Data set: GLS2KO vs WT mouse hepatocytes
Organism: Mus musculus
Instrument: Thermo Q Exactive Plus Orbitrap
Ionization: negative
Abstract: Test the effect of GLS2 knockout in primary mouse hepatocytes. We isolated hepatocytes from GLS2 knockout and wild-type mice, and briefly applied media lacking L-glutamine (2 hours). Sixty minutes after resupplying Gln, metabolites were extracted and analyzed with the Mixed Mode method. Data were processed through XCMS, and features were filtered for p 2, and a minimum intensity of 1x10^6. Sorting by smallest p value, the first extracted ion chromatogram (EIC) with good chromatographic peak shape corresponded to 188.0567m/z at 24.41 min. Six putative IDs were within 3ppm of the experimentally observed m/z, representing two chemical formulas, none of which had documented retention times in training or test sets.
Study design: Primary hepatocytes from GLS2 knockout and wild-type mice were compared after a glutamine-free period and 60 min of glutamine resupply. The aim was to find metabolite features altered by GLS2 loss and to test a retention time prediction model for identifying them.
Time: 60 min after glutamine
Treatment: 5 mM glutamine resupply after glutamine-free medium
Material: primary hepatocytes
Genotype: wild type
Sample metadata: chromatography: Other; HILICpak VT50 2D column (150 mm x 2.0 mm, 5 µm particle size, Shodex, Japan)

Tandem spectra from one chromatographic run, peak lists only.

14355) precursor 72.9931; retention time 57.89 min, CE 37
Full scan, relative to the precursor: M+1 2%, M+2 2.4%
71.8661 | 45%; 72.9932 | 100%

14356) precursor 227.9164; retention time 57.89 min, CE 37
58.1062 | 24%; 58.7009 | 26%;
64.1909 | 24%; 71.1430 | 100%;
100.9259 | 40%; 119.4025 | 25%;
126.9052 | 58%; 165.7836 | 24%

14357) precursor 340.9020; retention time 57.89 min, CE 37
50.4412 | 6%; 58.8651 | 6%;
63.2480 | 6%; 77.2673 | 7%;
112.9969 | 6%; 126.9051 | 100%;
157.3499 | 7%; 194.6301 | 7%;
235.8883 | 7%

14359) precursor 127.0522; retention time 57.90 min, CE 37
126.9051 | 100%

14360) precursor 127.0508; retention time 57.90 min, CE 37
126.9050 | 100%

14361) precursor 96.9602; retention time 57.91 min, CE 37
52.6988 | 2%; 67.1833 | 2%;
79.9574 | 4%; 95.4236 | 2%;
96.9602 | 100%

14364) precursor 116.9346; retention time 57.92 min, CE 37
73.0296 | 31%; 101.0693 | 5%;
116.9349 | 100%

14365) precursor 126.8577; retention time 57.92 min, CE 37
126.9051 | 100%

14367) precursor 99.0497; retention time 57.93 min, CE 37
82.9543 | 100%

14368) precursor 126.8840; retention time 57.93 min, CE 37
126.9051 | 100%

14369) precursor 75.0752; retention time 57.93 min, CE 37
72.9931 | 100%

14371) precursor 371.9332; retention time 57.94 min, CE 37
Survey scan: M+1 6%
126.9051 | 100%
